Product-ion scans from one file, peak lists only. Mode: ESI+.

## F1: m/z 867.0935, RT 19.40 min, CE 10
812.401:112 523.240:98 425.174:156 424.171:799 406.161:238 358.160:176 296.132:134 295.129:999 278.122:125 277.118:929 259.092:445 166.086:479 120.080:171 72.081:103

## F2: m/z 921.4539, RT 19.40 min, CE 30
276.134:146 272.160:147 261.123:143 261.090:230 260.106:334 233.128:219 201.123:776 173.128:999 150.058:160 120.081:692 101.071:224 86.096:187 84.044:207 70.065:226

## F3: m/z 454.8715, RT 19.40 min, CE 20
454.871:999 449.698:6 449.198:45 448.868:26 448.695:73 439.871:9 439.536:9 413.266:5 412.702:8 368.156:25 156.076:65 110.071:40

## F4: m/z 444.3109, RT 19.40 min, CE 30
444.311:999 226.104:9 89.059:6

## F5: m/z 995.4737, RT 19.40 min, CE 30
414.235:281 396.224:231 301.151:90 283.140:186 270.109:79 244.166:442 226.155:87 226.119:139 129.103:999 120.081:124 86.097:164 84.081:429 72.081:65 70.066:366

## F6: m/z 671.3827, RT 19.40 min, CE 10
671.382:999 670.440:8

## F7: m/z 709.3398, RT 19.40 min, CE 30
709.339:120 512.730:114 512.228:258 439.193:150 435.191:76 417.210:75 395.228:83 367.233:162 227.113:518 209.102:80 143.116:85 110.070:938 86.095:999 70.063:274

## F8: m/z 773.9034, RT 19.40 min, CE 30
297.119:100 276.171:93 246.181:162 244.093:103 226.082:268 173.128:139 129.102:999 120.081:360 102.055:200 101.071:82 86.097:254 84.081:253 84.045:287 72.081:93

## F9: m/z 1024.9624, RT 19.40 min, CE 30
464.213:97 400.197:263 395.228:114 382.186:299 367.233:123 364.176:155 301.128:175 273.133:119 264.141:117 263.138:999 235.118:242 110.069:984 86.094:346 70.063:476

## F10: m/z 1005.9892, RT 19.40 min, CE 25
464.214:123 418.208:76 409.208:74 400.198:97 395.228:242 382.187:61 367.234:268 310.139:80 264.142:133 263.138:999 155.081:162 110.071:321 86.096:627 70.065:318

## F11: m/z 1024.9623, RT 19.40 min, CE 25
1024.962:382 894.397:224 893.896:215 879.898:183 828.352:191 827.850:204 464.212:205 400.196:561 382.185:351 263.137:999 235.116:188 110.068:633 86.093:293 70.062:265

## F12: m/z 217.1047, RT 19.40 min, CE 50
148.977:60 136.953:54 135.945:53 132.982:68 131.974:57 118.942:50 114.971:478 113.963:47 104.987:144 90.947:238 72.937:168 60.044:59 56.964:103 55.934:999

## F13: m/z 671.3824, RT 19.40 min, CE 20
671.382:999 110.070:6 86.095:11

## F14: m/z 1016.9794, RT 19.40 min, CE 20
1016.979:999 886.914:95 886.414:207 885.913:203 872.417:56 871.916:59 842.393:60 820.369:88 819.867:105 400.195:265 382.185:77 263.136:269 110.068:116 86.093:54

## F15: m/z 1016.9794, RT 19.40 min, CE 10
1016.978:999

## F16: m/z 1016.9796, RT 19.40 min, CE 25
1016.979:413 886.415:207 885.913:195 819.867:179 817.383:165 736.353:184 735.852:255 400.195:508 382.185:306 367.231:165 263.136:999 110.068:952 86.093:324 70.062:213

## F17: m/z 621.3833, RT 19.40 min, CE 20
621.383:999 184.072:7 86.095:11

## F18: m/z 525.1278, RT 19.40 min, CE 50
370.093:154 367.106:368 352.083:999 349.096:373 334.072:248 326.103:263 262.036:152 258.041:203 257.033:327 244.025:443 228.030:205 189.043:281 86.096:169 70.065:224

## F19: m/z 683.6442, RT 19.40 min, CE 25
449.197:44 448.695:117 421.701:33 400.198:26 367.234:48 264.142:137 263.139:999 213.087:47 143.118:22 120.080:23 110.071:209 86.096:234 70.065:396

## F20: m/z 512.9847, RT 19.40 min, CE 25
512.985:999 508.983:91 508.733:126 508.482:122 476.468:97 476.217:89 449.200:195 448.867:156 448.694:212 439.870:94 439.535:133 263.138:573 110.070:641 70.063:251

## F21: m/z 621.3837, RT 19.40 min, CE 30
621.383:999 493.335:31 377.204:13 184.072:17 129.100:7 110.070:13 86.095:17 84.079:11 80.946:6 70.064:22

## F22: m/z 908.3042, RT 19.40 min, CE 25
908.311:686 906.299:245 906.134:451 905.969:586 905.802:592 905.636:624 905.472:390 898.635:260 898.469:503 898.305:834 898.138:902 897.972:999 897.807:659 613.287:259

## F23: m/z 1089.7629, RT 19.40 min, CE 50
211.120:403 129.103:581 129.066:119 120.081:408 115.087:377 113.072:114 112.088:382 102.056:206 101.072:299 86.097:362 84.081:718 84.045:715 72.081:261 70.066:999

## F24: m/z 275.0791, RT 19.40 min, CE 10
275.079:999 210.951:15

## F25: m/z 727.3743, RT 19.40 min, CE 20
727.374:999 722.036:25 721.703:39 721.371:20 656.678:21 656.343:42 656.009:37 333.177:33 302.135:22 244.129:20 218.150:29 215.103:129 187.108:218 129.102:66

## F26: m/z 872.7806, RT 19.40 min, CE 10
604.852:25 541.346:60 372.243:109 371.240:611 273.175:107 272.171:999 86.096:23

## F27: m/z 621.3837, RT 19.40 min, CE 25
621.383:999 493.336:13 377.204:6 184.073:9 86.096:9 70.065:5

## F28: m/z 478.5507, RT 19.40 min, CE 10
478.550:999 455.194:11 443.154:6

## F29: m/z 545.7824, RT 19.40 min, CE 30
462.219:84 246.109:68 228.098:99 226.119:79 218.150:84 215.103:168 188.111:82 187.108:999 175.072:68 147.077:80 129.102:314 86.097:211 84.081:69 72.081:137

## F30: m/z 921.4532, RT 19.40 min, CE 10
921.453:999 872.103:54 855.081:43 832.070:44 831.736:76 831.404:124 831.067:108 526.233:128 425.185:88 278.117:246 272.160:364 201.124:221 173.128:66 150.058:69

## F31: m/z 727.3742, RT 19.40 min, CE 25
727.374:347 656.678:45 656.344:87 656.009:81 442.193:41 333.177:74 302.135:68 244.130:61 226.119:42 218.150:96 215.103:425 188.112:79 187.108:999 129.103:240

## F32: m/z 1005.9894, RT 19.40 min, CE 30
464.214:107 418.208:138 409.208:89 395.228:178 367.233:236 310.139:162 264.142:128 263.138:999 155.081:323 143.117:87 127.086:96 110.070:509 86.096:865 70.065:719

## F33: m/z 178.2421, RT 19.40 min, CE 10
172.952:23 165.067:21 161.096:42 161.050:20 155.975:240 137.988:308 137.964:219 137.082:999 114.972:136 96.961:85

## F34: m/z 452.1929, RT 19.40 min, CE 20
452.193:999

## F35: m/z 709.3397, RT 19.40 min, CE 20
709.339:999 700.835:18 700.335:35 665.317:15 664.816:26 538.260:16 512.729:25 512.227:53 439.192:22 417.209:10 367.232:17 299.137:15 227.112:23 86.093:25

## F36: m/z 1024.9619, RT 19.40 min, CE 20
1024.962:999 1016.459:52 894.899:44 894.397:152 893.895:173 842.393:80 828.351:87 827.850:108 464.212:83 400.195:209 382.185:61 263.136:169 110.068:49 86.093:37

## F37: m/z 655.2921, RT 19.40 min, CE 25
655.283:255 520.171:259 463.198:360 409.139:382 374.102:464 334.155:491 310.213:240 306.160:592 294.112:513 263.070:262 159.092:287 147.077:999 130.050:339 86.097:238

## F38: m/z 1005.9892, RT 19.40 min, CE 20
809.380:81 808.878:87 563.284:66 464.213:152 409.207:83 400.197:172 395.228:316 367.233:283 264.142:121 263.138:999 155.081:69 110.070:178 86.095:324 70.064:115

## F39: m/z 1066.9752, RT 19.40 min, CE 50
385.132:85 270.105:73 269.121:64 215.135:138 213.083:127 212.099:182 187.140:445 185.088:103 167.077:79 155.077:87 120.076:291 87.050:73 86.091:137 70.060:999

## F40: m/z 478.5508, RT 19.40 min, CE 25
478.550:999 472.882:113 472.547:205 455.204:99 454.871:92 449.197:400 448.868:174 448.695:829 439.871:192 439.536:212 439.194:190 412.702:266 227.114:206 110.071:967

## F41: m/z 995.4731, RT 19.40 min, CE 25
812.366:368 811.865:816 811.363:999 642.873:215 642.371:326 561.303:221 414.235:409 396.224:238 301.151:132 283.140:167 244.166:271 129.103:639 84.081:203 70.066:124

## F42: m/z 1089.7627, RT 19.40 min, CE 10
1089.762:999 1087.365:76 1087.166:44 1086.956:48

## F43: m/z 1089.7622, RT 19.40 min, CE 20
1089.762:999 1087.559:128 1087.360:216 1087.161:405 1086.962:491 1086.762:612 1086.561:488 1086.363:353 1077.763:294 1077.564:370 1077.364:391 1077.165:301 899.839:108 726.821:170

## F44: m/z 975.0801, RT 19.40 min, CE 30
397.219:107 269.125:181 244.166:480 226.119:176 203.067:123 185.165:107 175.072:317 136.076:291 129.102:930 120.081:152 86.097:374 84.081:607 72.081:120 70.065:999

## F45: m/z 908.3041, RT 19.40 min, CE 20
908.310:999 906.301:198 906.135:263 905.968:370 905.803:405 905.638:322 905.470:93 898.635:124 898.305:173 898.138:305 897.972:298 897.809:141 613.287:109 612.953:111

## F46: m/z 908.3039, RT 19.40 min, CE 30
905.968:292 905.801:392 905.636:355 899.838:289 898.470:451 898.304:705 898.138:999 897.972:948 897.807:623 895.300:384 895.135:544 894.971:400 887.471:337 887.305:374

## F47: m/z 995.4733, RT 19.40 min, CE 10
995.472:388 970.155:145 969.823:461 969.489:773 969.155:999 968.821:578 811.364:23 643.373:21 642.873:76 642.371:121

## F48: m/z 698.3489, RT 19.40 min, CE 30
501.238:133 439.193:195 424.702:129 424.200:370 418.208:62 395.228:57 367.233:127 227.113:97 155.081:202 143.117:84 127.086:63 110.071:78 86.096:999 70.064:366

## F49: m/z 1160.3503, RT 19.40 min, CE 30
499.178:55 393.250:107 297.120:102 276.171:180 246.182:345 244.093:173 229.155:60 226.083:163 130.106:69 129.103:999 120.081:184 102.056:98 84.081:294 84.045:87

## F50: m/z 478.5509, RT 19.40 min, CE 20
478.551:999 473.215:25 472.881:52 472.547:85 454.871:38 449.199:94 448.867:72 448.695:128 440.201:21 439.871:53 439.536:65 439.193:44 227.114:32 110.071:79

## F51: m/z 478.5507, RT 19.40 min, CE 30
478.551:99 454.870:52 449.697:55 449.196:267 448.695:679 439.536:77 439.193:68 421.183:47 413.204:230 412.702:410 227.114:171 110.071:999 86.096:77 70.065:132

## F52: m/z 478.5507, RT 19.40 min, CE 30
478.551:292 472.547:119 449.196:472 448.694:999 439.870:97 439.536:100 439.193:92 425.143:160 413.203:157 412.702:362 266.247:122 249.111:96 227.112:115 110.070:715

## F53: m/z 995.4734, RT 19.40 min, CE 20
970.157:194 969.822:489 969.489:845 969.154:999 968.820:618 812.365:198 811.864:430 811.363:519 690.897:100 642.872:286 642.370:449 561.302:128 414.233:176 129.100:126

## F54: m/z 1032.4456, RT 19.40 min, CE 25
888.388:290 887.886:245 760.334:253 400.198:368 395.229:461 382.188:315 367.234:376 340.189:518 263.139:940 258.124:252 219.149:947 110.071:999 86.096:822 70.065:526

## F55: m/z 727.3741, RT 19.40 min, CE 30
333.177:65 302.135:50 246.109:45 244.129:70 228.098:45 226.119:66 218.150:90 215.103:292 188.112:80 187.108:999 129.102:272 86.097:56 84.081:79 72.081:84

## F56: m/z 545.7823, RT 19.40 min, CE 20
463.222:65 462.219:250 444.208:74 333.177:39 288.156:28 218.150:38 216.106:28 215.103:364 188.112:72 187.108:999 129.102:64 86.097:290 74.060:57 72.081:32

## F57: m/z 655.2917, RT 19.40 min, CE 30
492.220:400 374.102:519 334.155:434 306.160:813 294.112:530 289.134:443 263.070:348 211.144:527 159.092:483 147.077:999 130.050:494 110.072:678 86.097:528 70.065:539

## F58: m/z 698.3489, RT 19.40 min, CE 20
563.282:36 502.240:80 501.739:443 501.238:999 464.213:34 439.193:145 424.200:106 396.232:38 395.228:236 368.237:58 367.233:381 143.117:43 86.096:621 70.064:36

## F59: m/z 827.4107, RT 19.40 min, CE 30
569.232:457 285.120:197 270.120:194 210.088:268 197.129:294 169.134:599 166.087:311 156.077:188 129.103:288 120.081:310 86.097:253 84.081:250 72.081:999 70.066:514

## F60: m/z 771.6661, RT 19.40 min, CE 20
731.394:139 731.143:224 730.892:226 730.642:161 713.384:73 713.133:96 702.872:72 702.621:108 236.138:80 219.111:80 165.101:386 121.083:85 120.079:999 86.095:367

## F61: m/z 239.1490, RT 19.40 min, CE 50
210.922:64 198.001:177 192.911:118 174.985:58 129.979:57 102.970:74 91.054:66 89.060:999 84.960:429 79.054:60 74.931:69 67.054:97 56.965:885 55.935:265

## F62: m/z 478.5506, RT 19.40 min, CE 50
413.705:79 413.204:370 412.702:799 403.697:52 391.181:54 377.184:64 362.178:145 227.114:61 111.074:49 110.071:999 93.045:93 86.096:117 83.060:95 70.065:358

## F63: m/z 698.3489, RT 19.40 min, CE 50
439.193:60 350.145:57 310.139:141 253.093:52 227.113:202 225.123:95 213.086:151 197.128:71 155.081:197 143.117:48 127.086:173 110.071:419 86.096:656 70.064:999

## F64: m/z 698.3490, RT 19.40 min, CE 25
538.262:57 502.240:76 501.739:452 501.238:999 464.214:63 439.193:192 424.702:201 424.200:576 395.228:145 367.233:295 155.081:125 143.117:84 86.096:993 70.064:171

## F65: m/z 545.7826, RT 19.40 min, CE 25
462.219:124 444.209:59 333.177:55 244.129:39 228.098:46 218.150:48 215.103:229 188.111:79 187.108:999 175.072:41 129.102:166 86.097:192 74.061:51 72.081:71

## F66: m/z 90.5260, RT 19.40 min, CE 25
74.975:23 72.937:58 72.081:38 65.039:34 60.045:197 56.965:999

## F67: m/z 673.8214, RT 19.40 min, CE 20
673.821:999 477.212:91 476.711:207 467.225:141 417.210:163 395.228:104 390.138:37 369.159:53 368.156:416 367.234:172 156.077:656 110.071:157 86.096:297 70.065:48

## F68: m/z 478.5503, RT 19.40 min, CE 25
478.550:999 472.881:129 472.547:123 449.198:273 448.868:134 448.694:407 443.155:84 439.871:77 439.536:127 439.193:72 425.144:211 407.133:74 267.121:72 110.070:218

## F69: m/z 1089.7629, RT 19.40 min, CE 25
1089.762:549 1087.162:492 1086.962:834 1086.761:826 1086.561:786 1086.359:478 1077.964:582 1077.765:813 1077.565:975 1077.364:999 1077.164:691 1074.162:432 1073.963:344 1073.762:372

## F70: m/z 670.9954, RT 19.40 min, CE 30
464.214:55 418.208:50 367.233:104 310.139:55 264.142:63 263.138:498 225.123:68 155.081:199 143.117:91 127.086:86 110.071:225 87.099:47 86.096:999 70.064:543

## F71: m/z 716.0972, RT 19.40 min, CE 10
716.097:999 710.520:25 710.235:92 707.950:71 705.957:22

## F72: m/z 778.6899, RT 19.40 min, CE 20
778.695:999 777.121:117 776.974:184 776.831:331 776.685:324 776.546:486 776.403:484 776.262:277 770.264:132 770.122:219 769.975:291 769.836:162 747.203:118 120.081:206

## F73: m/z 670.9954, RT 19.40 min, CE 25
464.214:69 395.229:73 368.237:40 367.234:207 264.142:39 263.139:292 225.123:36 155.081:109 143.118:84 127.086:32 110.071:69 87.100:40 86.096:999 70.065:213

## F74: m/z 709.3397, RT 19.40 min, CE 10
709.534:15 709.339:999 709.203:16 709.037:12

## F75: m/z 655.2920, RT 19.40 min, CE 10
655.284:999 638.251:22 637.248:91 540.181:20 539.184:153 538.181:916 520.171:100 464.200:63 463.198:283 410.142:42 409.138:270 334.155:26 294.112:40 147.077:90

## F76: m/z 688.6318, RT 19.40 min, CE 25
688.633:229 558.229:103 557.894:161 557.560:321 557.224:259 556.889:196 528.242:95 527.741:187 367.234:179 264.143:135 263.139:999 110.071:241 86.097:632 70.065:451

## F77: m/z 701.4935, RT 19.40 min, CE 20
701.493:999

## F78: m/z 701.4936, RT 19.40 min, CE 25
701.493:999

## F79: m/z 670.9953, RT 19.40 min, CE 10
670.995:204 540.590:54 540.256:197 539.922:468 539.587:531 397.233:26 396.231:204 395.228:999 368.237:91 367.233:492 86.095:168

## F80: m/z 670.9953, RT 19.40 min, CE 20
540.590:57 540.256:217 539.922:507 539.588:570 488.229:58 464.213:58 395.228:221 368.237:89 367.233:488 263.138:163 155.081:45 143.117:79 86.095:999 70.064:67

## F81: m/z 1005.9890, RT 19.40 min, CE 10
1005.988:999 809.379:13 808.877:29 731.840:6 464.212:10 400.196:28 395.228:6 263.138:42

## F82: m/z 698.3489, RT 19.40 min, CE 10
698.348:522 549.303:45 502.240:74 501.739:428 501.237:999 440.196:39 439.193:233 396.231:93 395.228:579 368.237:27 367.233:190 86.095:47

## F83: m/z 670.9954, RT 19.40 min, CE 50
352.125:30 350.145:34 310.139:69 263.138:88 225.123:73 213.086:87 197.128:54 155.081:125 143.117:34 127.086:146 110.071:416 86.096:444 71.068:39 70.064:999

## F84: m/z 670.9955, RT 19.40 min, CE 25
540.256:98 539.922:214 539.587:239 488.564:105 488.229:137 464.214:61 395.228:80 367.233:229 263.138:407 155.080:125 143.117:86 110.070:83 86.095:999 70.064:247

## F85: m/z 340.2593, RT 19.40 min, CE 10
340.260:999 331.756:11 331.255:32 277.230:18 276.728:65 228.160:8 227.176:6 210.149:9

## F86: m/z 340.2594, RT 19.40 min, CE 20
340.260:407 331.756:53 331.254:152 277.731:36 277.229:280 276.728:999 267.723:31 228.160:51 227.176:372 213.178:26 211.152:41 210.149:399 182.154:28 100.112:73

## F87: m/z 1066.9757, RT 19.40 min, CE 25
752.292:145 751.289:474 532.204:150 471.183:484 457.265:113 385.135:477 345.184:140 344.181:999 262.118:116 220.092:183 215.138:715 203.066:122 187.143:310 120.081:115

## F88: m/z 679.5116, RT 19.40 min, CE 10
679.511:999

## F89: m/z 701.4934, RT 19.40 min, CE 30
701.493:999

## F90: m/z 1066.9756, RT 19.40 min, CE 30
751.289:252 532.204:193 471.183:788 385.135:999 367.124:219 344.181:910 343.143:298 270.108:251 269.124:187 215.139:977 213.087:212 187.144:727 120.081:304 70.065:357

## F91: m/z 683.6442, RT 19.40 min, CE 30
604.771:38 604.269:77 449.196:137 448.694:320 443.203:40 412.702:75 400.197:43 399.694:44 264.142:134 263.138:999 213.086:65 110.070:520 86.095:293 70.064:788

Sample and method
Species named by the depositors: Homo sapiens
Title: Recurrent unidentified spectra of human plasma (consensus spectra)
